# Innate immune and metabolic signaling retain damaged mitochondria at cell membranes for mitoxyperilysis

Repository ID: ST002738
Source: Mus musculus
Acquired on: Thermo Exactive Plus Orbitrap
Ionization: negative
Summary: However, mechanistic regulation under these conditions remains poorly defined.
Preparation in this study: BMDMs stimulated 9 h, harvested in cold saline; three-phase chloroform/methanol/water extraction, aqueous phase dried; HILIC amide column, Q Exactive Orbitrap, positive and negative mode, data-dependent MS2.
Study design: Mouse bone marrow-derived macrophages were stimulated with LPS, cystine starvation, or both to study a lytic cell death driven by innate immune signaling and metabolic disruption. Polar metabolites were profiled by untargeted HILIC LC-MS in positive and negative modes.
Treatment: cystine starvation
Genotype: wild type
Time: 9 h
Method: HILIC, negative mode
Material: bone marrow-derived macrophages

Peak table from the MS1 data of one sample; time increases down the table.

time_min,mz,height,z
9.34,284.775,9.4e4,-
9.34,807.506,9.1e4,-
9.34,305.096,8.7e4,-
9.34,297.086,8.7e4,-
9.34,502.632,7.1e4,-
9.34,623.418,5.3e4,1
9.38,248.080,9.8e5,2
9.38,328.757,2.5e5,-
9.38,97.066,8.7e4,-
9.38,249.078,7.3e4,-
9.38,324.104,6.9e4,-
9.42,266.804,8.8e5,-
9.42,210.842,6.5e5,-
9.42,272.795,2.7e5,-
9.42,277.119,1.2e5,-
9.42,497.167,6.3e4,-
9.42,98.025,6.0e4,-
9.42,289.131,4.8e4,-
9.42,375.166,4.3e4,-
9.47,270.798,9.6e5,-
9.47,212.839,2.9e5,-
9.47,559.305,1.5e5,-
9.47,330.754,1.1e5,-
9.47,182.046,8.0e4,-
9.47,189.113,7.1e4,-
9.47,446.671,6.9e4,-
9.47,382.721,6.2e4,-
9.47,282.778,5.4e4,-
9.47,504.629,5.2e4,-
9.51,557.289,6.7e5,1
9.51,154.881,3.4e5,-
9.51,537.319,1.9e5,1
9.51,613.233,1.1e5,-
9.51,108.902,1.1e5,-
9.51,398.266,9.7e4,-
9.51,470.155,7.8e4,-
9.51,152.939,7.0e4,-
9.51,110.899,6.6e4,-
9.51,342.078,5.3e4,-
9.55,531.272,4.8e5,1
9.55,535.303,4.2e5,1
9.55,533.288,3.6e5,1
9.55,241.072,2.1e5,2
9.55,121.944,1.9e5,-
9.55,274.111,1.1e5,-
9.55,523.303,8.3e4,-
9.55,495.142,5.4e4,-
9.59,219.855,6.1e5,-
9.59,221.852,5.5e5,-
9.59,349.106,3.6e5,1
9.59,315.057,3.4e5,1
9.59,511.304,3.3e5,1
9.59,201.802,2.4e5,-
9.59,249.978,2.3e5,-
9.59,80.917,2.2e5,-
9.59,245.093,1.8e5,-
9.59,257.819,1.7e5,-
9.59,366.134,1.5e5,-
9.59,300.039,1.4e5,-
9.59,223.849,1.3e5,-
9.59,255.822,1.3e5,-
9.59,188.093,1.3e5,-
9.59,193.816,1.2e5,-
9.59,225.934,1.0e5,-
9.59,337.039,9.9e4,-
9.59,162.839,9.5e4,-
9.59,160.842,8.7e4,-
9.59,130.957,8.3e4,-
9.59,201.889,7.7e4,-
9.59,239.905,7.6e4,-
9.59,243.900,6.6e4,-
9.59,245.103,6.0e4,-
9.59,453.176,5.4e4,-
9.59,274.792,5.1e4,-
9.59,459.166,4.8e4,-
9.59,198.114,4.4e4,-
9.63,396.136,6.8e5,1
9.63,392.183,6.3e5,1
9.63,567.248,4.4e5,1
9.63,245.096,4.3e5,-
9.63,71.050,3.8e5,-
9.63,71.013,3.5e5,-
9.63,83.991,2.8e5,-
9.63,134.866,2.3e5,-
9.63,428.159,1.8e5,-
9.63,529.256,1.7e5,-
9.63,172.999,1.5e5,-
9.63,625.207,1.1e5,-
9.63,202.091,9.7e4,-
9.63,627.204,8.8e4,-
9.63,69.034,8.8e4,-
9.63,863.570,8.0e4,-
9.63,101.007,6.3e4,-
9.63,214.836,6.1e4,-
9.63,428.108,4.9e4,-
9.63,400.101,4.2e4,-
9.63,216.062,4.1e4,-
9.67,373.099,1.1e6,1
9.67,360.160,9.3e5,1
9.67,507.272,7.3e5,1
9.67,394.144,5.9e5,1
9.67,430.121,4.7e5,1
9.67,169.992,4.0e5,1
9.67,204.067,3.4e5,1
9.67,326.759,3.2e5,-
9.67,398.104,1.1e5,-
9.67,130.013,9.3e4,-
9.67,514.284,8.9e4,-
9.67,153.032,7.7e4,-
9.67,888.574,7.6e4,-
9.67,400.118,7.6e4,-
9.67,367.133,6.3e4,-
9.67,94.030,6.2e4,-
9.67,271.041,4.8e4,-
9.67,295.118,4.7e4,-
9.71,495.272,1.4e5,-
9.71,351.138,1.4e5,-
9.71,208.061,5.0e4,-
9.71,234.064,4.9e4,-
9.71,209.045,4.7e4,-
9.75,353.118,1.1e6,1
9.75,389.094,3.8e5,1
9.75,483.272,3.6e5,1
9.75,390.170,3.5e5,-
9.75,426.147,1.8e5,-
9.75,255.114,9.3e4,-
9.75,428.144,7.1e4,-
9.75,179.035,6.3e4,-
9.75,184.098,4.3e4,-
9.79,481.257,6.9e5,1
9.79,158.082,2.7e5,-
9.79,748.533,1.7e5,1
9.79,746.515,1.3e5,-
9.79,295.076,1.2e5,-
9.79,750.549,9.0e4,-
9.79,170.082,8.1e4,-
9.79,256.101,6.6e4,-
9.79,479.241,5.4e4,-
9.83,176.039,2.5e5,-
9.83,722.515,2.4e5,1
9.83,164.839,7.8e4,-
9.83,296.082,4.1e4,-
9.87,148.044,4.4e5,-
9.87,279.111,3.2e5,-
9.87,820.566,1.8e5,1
9.87,463.219,1.6e5,-
9.87,167.837,1.5e5,-
9.87,356.219,1.4e5,-
9.87,226.031,1.1e5,-
9.87,169.834,1.1e5,-
9.87,333.112,1.1e5,-
9.87,358.198,9.3e4,-
9.87,281.108,9.2e4,-
9.87,417.126,6.1e4,-
9.87,92.975,4.6e4,-
9.87,171.832,4.1e4,-
9.91,270.117,4.6e5,1
9.91,794.551,3.9e5,1
9.91,173.082,3.9e5,-
9.91,142.051,3.7e5,-
9.91,241.083,2.4e5,-
9.91,149.028,2.0e5,-
9.91,381.149,1.8e5,1
9.91,792.535,1.5e5,-
9.91,564.250,1.4e5,-
9.91,306.093,9.5e4,-
9.91,726.547,8.4e4,1
9.91,818.595,8.4e4,-
9.91,125.036,7.9e4,-
9.91,600.227,7.6e4,-
9.91,191.054,7.1e4,-
9.91,698.516,6.7e4,-
9.95,376.134,6.2e5,1
9.95,135.895,4.9e5,-
9.95,766.520,3.0e5,1
9.95,700.531,2.6e5,1
9.95,219.087,1.8e5,-
9.95,132.900,1.7e5,-
9.95,378.149,1.2e5,-
9.95,406.198,9.4e4,-
9.95,442.175,9.1e4,-
9.95,672.498,7.3e4,-
9.99,498.289,8.6e5,1
9.99,412.110,4.0e5,1
9.99,742.541,1.5e5,1
9.99,145.051,1.5e5,-
9.99,422.142,4.7e4,-
9.99,714.510,4.4e4,-
10.03,526.165,3.1e5,1
10.03,181.000,1.9e5,-
10.03,740.502,1.7e5,-
10.03,552.272,1.4e5,-
10.03,716.526,1.4e5,1
10.03,554.289,9.3e4,-
10.03,744.557,8.7e4,1
10.03,391.174,4.6e4,-
10.08,89.024,1.0e6,-
10.08,528.273,4.0e5,1
10.08,283.264,3.2e5,-
10.08,87.045,1.4e5,-
10.08,137.892,1.2e5,-
10.08,688.495,6.8e4,-
10.08,205.047,5.0e4,-
10.12,739.555,2.8e5,1
10.12,116.972,2.3e5,-
10.12,506.288,2.1e5,-
10.12,384.090,1.3e5,-
10.12,149.061,8.1e4,-
10.16,460.131,7.4e5,1
10.16,97.029,1.8e5,-
10.16,122.061,9.5e4,-
10.16,847.651,6.7e4,-
10.16,819.618,6.0e4,-
10.16,449.173,5.6e4,-
10.20,204.043,9.1e5,-
10.20,206.040,2.2e5,-
10.20,343.089,1.1e5,-
10.20,345.086,5.2e4,-
10.20,155.002,5.1e4,-
10.24,765.572,2.6e5,1
10.24,289.123,1.7e5,-
10.24,151.061,1.2e5,-
10.24,789.616,5.9e4,-
10.24,127.017,4.9e4,-
10.28,348.156,2.0e5,-
10.28,463.220,1.6e5,-
10.28,445.213,1.4e5,-
10.28,240.028,1.2e5,-
10.28,751.557,1.2e5,1
10.28,384.133,7.8e4,-
10.28,323.107,7.2e4,-
10.28,478.257,7.2e4,-
10.28,175.098,6.7e4,-
10.28,231.081,6.4e4,-
10.28,378.116,5.8e4,-
10.28,499.196,4.7e4,-
10.32,73.029,1.2e6,-
10.32,687.544,7.2e5,1
10.32,795.499,6.5e5,1
10.32,238.031,3.7e5,-
10.32,202.109,3.0e5,1
10.32,735.524,3.0e5,1
10.32,202.054,2.9e5,-
10.32,169.992,1.3e5,-
10.32,146.025,1.1e5,-
10.32,853.459,1.1e5,1
10.32,169.087,9.2e4,-
10.32,274.007,7.3e4,-
10.32,276.004,6.0e4,-
10.32,759.570,5.7e4,-
10.32,799.492,4.8e4,1
10.36,723.524,4.5e5,1
10.36,374.176,2.4e5,1
10.36,424.104,2.1e5,-
10.36,410.152,1.8e5,1
10.36,236.093,1.5e5,-
10.36,206.082,1.1e5,-
10.36,281.248,1.0e5,1
10.36,747.568,9.9e4,1
10.36,460.080,6.5e4,-
10.36,651.283,4.3e4,-
10.40,709.508,9.4e5,1
10.40,448.307,7.3e5,1
10.40,71.013,3.7e5,-
10.40,166.018,2.6e5,-
10.40,733.552,1.5e5,-
10.40,297.068,1.1e5,-
10.40,350.149,9.9e4,-
10.40,301.107,9.0e4,-
10.40,324.200,7.7e4,-
10.40,659.514,6.4e4,-
10.40,347.135,5.6e4,-
10.44,372.214,3.1e5,1
10.44,251.092,2.7e5,1
10.44,314.172,2.7e5,1
10.44,408.191,1.7e5,-
10.44,172.098,1.2e5,-
10.44,249.088,4.8e4,-
10.49,263.044,1.0e6,1
10.49,255.233,4.1e5,1
10.49,470.281,1.1e5,-
10.49,410.188,4.6e4,-
10.53,141.017,1.1e6,-
10.53,442.175,3.6e5,1
10.53,449.204,3.4e5,1
10.53,227.067,7.2e4,-
10.57,406.198,5.6e5,1
10.57,492.345,1.7e5,1
10.57,219.087,1.7e5,-
10.57,270.798,1.6e5,-
10.57,440.183,1.6e5,-
10.57,74.024,8.8e4,-
10.57,485.181,7.7e4,-
10.57,329.190,6.6e4,-
10.57,476.159,4.4e4,-
10.61,832.516,6.2e4,-
10.65,834.531,9.5e5,-
10.65,190.037,6.0e5,1
10.65,847.651,1.6e5,1
10.65,806.501,1.0e5,-
10.65,893.559,7.9e4,-
10.65,298.070,7.4e4,-
10.65,819.618,7.0e4,-
10.65,463.265,6.1e4,2
10.65,697.360,5.9e4,-
10.65,228.043,5.2e4,-
10.65,242.103,4.8e4,-
10.69,249.063,8.7e5,1
10.69,810.532,6.8e5,1
10.69,293.114,6.5e5,1
10.69,869.559,4.2e5,1
10.69,837.551,2.5e5,1
10.69,871.575,2.1e5,1
10.69,578.302,1.9e5,1
10.69,895.574,1.4e5,-
10.69,867.543,1.2e5,-
10.69,782.501,9.4e4,1
10.69,897.592,6.8e4,1
10.69,227.202,5.7e4,-
10.69,821.634,5.2e4,-
10.73,158.082,6.0e5,1
10.73,514.306,5.8e5,1
10.73,158.939,1.6e5,-
10.73,522.273,1.5e5,-
10.73,185.112,1.4e5,-
10.73,766.575,7.5e4,-
10.73,502.178,6.2e4,-
10.73,252.088,6.0e4,-
10.73,466.202,5.5e4,-
10.77,881.522,2.8e5,1
10.77,520.257,2.1e5,-
10.77,843.544,1.3e5,1
10.77,416.128,1.1e5,-
10.77,157.087,1.0e5,-
10.77,899.568,6.8e4,-
10.77,897.554,6.4e4,-
10.77,277.007,5.0e4,-
10.77,185.118,4.9e4,-
10.77,600.324,4.5e4,-
10.77,449.249,4.4e4,-
10.77,141.092,4.1e4,-
10.82,761.585,1.0e6,1
10.82,61.018,8.6e5,-
10.82,450.299,3.8e5,-
10.82,597.305,3.4e5,1
10.82,871.539,3.2e5,1
10.82,687.545,3.0e5,1
10.82,873.555,2.8e5,1
10.82,795.499,2.6e5,1
10.82,524.278,1.9e5,-
10.82,723.523,1.8e5,-
10.82,554.303,1.7e5,-
10.82,314.172,1.3e5,-
10.82,772.517,7.7e4,-
10.82,602.302,7.1e4,-
10.82,199.170,6.2e4,-
10.82,265.075,6.1e4,-
10.82,800.548,5.9e4,-
10.82,294.179,4.8e4,-
10.86,812.548,5.7e5,1
10.86,758.501,5.3e5,1
10.86,134.866,4.0e5,-
10.86,500.278,3.4e5,1
10.86,709.508,3.0e5,-
10.86,157.123,2.8e5,-
10.86,164.035,2.4e5,-
10.86,784.517,2.3e5,1
10.86,847.575,1.6e5,1
10.86,307.098,1.4e5,-
10.86,300.067,7.3e4,-
10.86,127.076,6.5e4,-
10.86,98.061,5.8e4,-
10.86,93.034,5.0e4,-
10.86,580.318,4.8e4,-
10.86,185.155,4.8e4,-
10.86,203.093,4.3e4,-
10.90,732.484,8.1e5,1
10.90,176.039,4.1e5,-
10.90,616.293,4.0e5,-
10.90,774.532,4.0e5,1
10.90,494.242,3.5e5,-
10.90,291.102,3.0e5,-
10.90,508.340,2.8e5,-
10.90,618.290,2.7e5,-
10.90,101.061,2.0e5,-
10.90,75.008,1.9e5,-
10.90,746.500,1.4e5,1
10.90,496.238,1.3e5,-
10.90,375.231,1.3e5,-
10.90,875.569,1.2e5,1
10.90,229.134,1.2e5,-
10.90,91.633,1.1e5,-
10.90,819.542,9.7e4,-
10.90,564.250,8.9e4,-
10.90,831.506,8.2e4,-
10.90,846.508,8.2e4,-
10.90,802.564,5.4e4,-
10.90,216.124,5.0e4,-
10.90,502.294,4.8e4,-
10.90,205.160,4.5e4,-
